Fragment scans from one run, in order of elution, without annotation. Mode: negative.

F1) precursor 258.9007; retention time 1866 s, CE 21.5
(200.8580 100); (164.8880 44); (99.9247 3)

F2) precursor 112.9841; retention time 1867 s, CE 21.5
(68.9942 100); (112.9842 10)

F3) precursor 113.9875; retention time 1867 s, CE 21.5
(68.9942 100); (69.9976 88); (113.9875 23)
(97.9298 7)

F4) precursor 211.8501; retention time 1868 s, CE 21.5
(179.8583 100); (180.8582 42); (211.8485 16)
(118.9226 11)

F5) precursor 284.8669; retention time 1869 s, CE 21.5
(252.8770 100); (112.9841 12); (158.8892 8)

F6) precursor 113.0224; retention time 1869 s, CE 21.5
(68.9942 100)

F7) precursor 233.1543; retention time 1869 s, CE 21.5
(233.1544 100); (138.9987 28); (200.9393 15)
(201.9403 13); (112.9844 9); (188.9415 6)
(158.8924 4); (159.8923 3); (83.0487 3)
(201.8789 2); (157.8841 2); (137.0033 2)
(116.9196 2); (118.9269 2); (153.0198 1)
(116.1251 1)

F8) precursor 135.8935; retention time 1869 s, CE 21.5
(135.8934 100); (93.0326 7); (65.0417 5)
(78.0537 5)

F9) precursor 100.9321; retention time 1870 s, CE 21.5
(100.9320 100); (53.0315 1)

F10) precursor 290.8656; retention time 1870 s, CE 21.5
(258.8755 100); (164.8880 11)

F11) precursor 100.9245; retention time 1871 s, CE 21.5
(100.9320 100); (100.9244 53); (100.9445 46)
(99.9243 38); (100.9649 1)

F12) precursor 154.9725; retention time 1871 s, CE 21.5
(112.9842 100); (60.9855 34); (68.9941 21)
(58.9900 13); (111.0794 3)

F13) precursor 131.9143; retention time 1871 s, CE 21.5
(115.9193 100); (99.9241 13); (100.9322 7)

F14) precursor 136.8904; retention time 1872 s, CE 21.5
(136.8904 100); (93.0331 7); (93.0442 6)
(86.1066 1)

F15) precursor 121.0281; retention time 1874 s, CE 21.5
(121.0281 100); (69.6650 33); (64.3426 3)
(52.4856 3); (110.6465 3); (76.3165 3)
(61.2361 2); (50.2117 2); (57.7888 2)
(114.4835 2); (51.7756 2); (78.1353 2)

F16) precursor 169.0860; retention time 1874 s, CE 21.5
(125.0958 100); (169.0861 34); (71.0485 12)
(134.8938 6); (134.8647 5); (125.8515 4)
(54.9655 3); (76.0316 3)

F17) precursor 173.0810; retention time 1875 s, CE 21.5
(173.0809 100); (111.0800 49); (112.9840 10)
(129.8776 9); (76.9573 6); (145.0854 6)
(59.0123 6); (135.1756 5)

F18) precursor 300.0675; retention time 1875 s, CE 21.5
(112.9841 100); (255.9287 22); (211.9388 13)
(263.8902 10); (243.9279 9); (68.9943 7)
(134.8936 6); (97.9973 5); (155.0349 5)
(53.0014 4); (242.8248 4); (60.0337 4)
(148.1892 4); (134.9211 3)

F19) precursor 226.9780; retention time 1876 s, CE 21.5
(112.9841 100); (68.9941 7)

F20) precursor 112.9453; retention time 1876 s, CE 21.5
(68.9942 100)

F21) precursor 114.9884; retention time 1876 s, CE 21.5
(99.9243 100); (68.9942 91); (97.9296 20)
(114.9888 9)

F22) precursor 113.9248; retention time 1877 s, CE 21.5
(68.9942 100); (69.9975 86); (113.9248 49)
(70.0432 12); (70.0475 9); (97.9296 8)
(59.0487 5); (57.0330 3)

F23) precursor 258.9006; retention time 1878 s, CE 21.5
(200.8581 100); (164.8879 50); (99.9244 6)
(226.8066 4)

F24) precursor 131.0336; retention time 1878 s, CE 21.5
(113.9247 100); (87.0437 77); (99.9243 49)
(131.0338 36); (85.0641 24); (61.9863 14)
(64.0271 13)

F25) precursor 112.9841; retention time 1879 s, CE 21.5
(68.9942 100); (112.9842 9)

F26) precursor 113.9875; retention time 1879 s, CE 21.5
(68.9942 100); (69.9976 91); (113.9875 20)
(97.9299 10); (59.0486 5)

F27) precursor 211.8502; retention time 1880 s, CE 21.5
(179.8581 100); (180.8582 38); (211.8483 16)
(118.9228 15)

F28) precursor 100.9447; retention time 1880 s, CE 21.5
(100.9445 100); (84.0066 2)

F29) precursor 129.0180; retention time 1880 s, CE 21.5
(71.2323 100); (71.2276 82); (85.0279 67)
(129.0174 64); (71.2355 51); (99.9247 43)
(74.1824 35); (54.4408 34)

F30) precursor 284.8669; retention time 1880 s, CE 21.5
(252.8769 100); (112.9840 11); (158.8893 10)
(284.8675 4)

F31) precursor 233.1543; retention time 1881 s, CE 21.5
(233.1542 100); (138.9986 30); (201.9397 18)
(200.9394 15); (112.9838 11); (157.8841 6)
(188.9413 6); (159.8926 5); (158.8930 4)
(201.8796 4); (83.0485 3); (137.0031 3)
(176.9421 2); (81.9628 2)

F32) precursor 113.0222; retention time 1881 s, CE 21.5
(68.9942 100)

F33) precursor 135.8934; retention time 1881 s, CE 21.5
(135.8934 100); (71.0317 12); (71.0358 8)
(59.3503 4); (70.6631 4); (118.6117 4)
(85.8149 4); (51.4615 4); (51.7561 3)

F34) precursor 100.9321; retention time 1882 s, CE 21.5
(100.9320 100); (71.8904 1); (78.1024 1)

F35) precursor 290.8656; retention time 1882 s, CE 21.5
(258.8756 100); (164.8878 11)

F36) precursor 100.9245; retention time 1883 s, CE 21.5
(100.9243 100); (74.9923 2)

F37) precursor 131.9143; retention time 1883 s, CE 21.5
(115.9193 100); (99.9242 14); (100.9322 4)

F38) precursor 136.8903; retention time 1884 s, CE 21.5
(136.8905 100); (93.0330 8); (93.0442 5)

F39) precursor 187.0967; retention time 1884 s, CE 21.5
(187.0966 100); (125.0957 41); (159.8927 38)
(142.8969 24); (158.8919 23); (143.8975 22)
(115.9193 7); (116.9285 4); (75.0862 3)
(123.9846 3)

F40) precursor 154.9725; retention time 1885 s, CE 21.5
(112.9842 100); (60.9855 23); (68.9942 17)
(58.9899 12)

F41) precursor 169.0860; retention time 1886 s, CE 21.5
(125.0958 100); (69.9404 46); (169.0858 30)
(71.0487 6); (134.8934 6); (125.0597 6)
(134.0755 4); (154.8693 4); (121.8467 4)
(115.0972 3)

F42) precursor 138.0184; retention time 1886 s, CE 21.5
(138.0183 100); (69.6679 29); (69.6636 16)
(108.0203 10); (97.2679 4); (71.4766 3)
(125.2230 3); (108.4718 3); (111.7547 3)

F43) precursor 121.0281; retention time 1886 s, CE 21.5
(121.0281 100); (94.0283 4); (55.9309 3)
(55.8915 2)

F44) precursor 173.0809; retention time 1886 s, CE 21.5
(173.0810 100); (111.0801 45); (112.9843 12)
(76.9577 9); (129.8779 9); (59.0122 8)
(78.9532 7); (99.9243 5); (60.9352 5)

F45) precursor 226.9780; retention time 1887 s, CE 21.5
(112.9841 100); (68.9942 8)

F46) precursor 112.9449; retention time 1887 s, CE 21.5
(68.9942 100)

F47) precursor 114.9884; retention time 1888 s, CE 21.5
(99.9242 100); (68.9942 76); (97.9297 24)
(114.9883 6); (95.1210 5); (95.1147 5)

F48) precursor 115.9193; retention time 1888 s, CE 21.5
(115.9193 100); (99.9243 13)

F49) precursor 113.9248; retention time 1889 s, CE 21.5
(68.9942 100); (69.9976 76); (113.9248 51)
(97.9296 10); (59.0488 5); (57.0331 4)

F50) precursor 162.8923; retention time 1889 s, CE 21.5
(162.8926 100); (70.1045 19); (101.9227 6)
(119.0494 5); (118.9912 4); (157.9167 2)

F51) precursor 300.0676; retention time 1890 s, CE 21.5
(112.9842 100); (255.9287 23); (243.9283 10)
(211.9386 10); (68.9942 9); (231.9305 7)
(263.8894 7); (261.8917 6); (187.9412 6)
(163.8395 6); (261.8647 4); (89.1195 4)
(190.0668 4); (103.9468 4)

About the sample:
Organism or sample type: Solanum lycopersicum
MS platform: Thermo Q Exactive Plus Orbitrap
Preparation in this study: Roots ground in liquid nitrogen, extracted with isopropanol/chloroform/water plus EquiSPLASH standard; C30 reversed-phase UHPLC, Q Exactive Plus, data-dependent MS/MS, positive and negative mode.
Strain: Moneymaker
Material: roots
Method: C30 reversed phase, negative mode
Extract: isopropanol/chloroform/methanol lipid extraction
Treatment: control (no waterlogging)
Project: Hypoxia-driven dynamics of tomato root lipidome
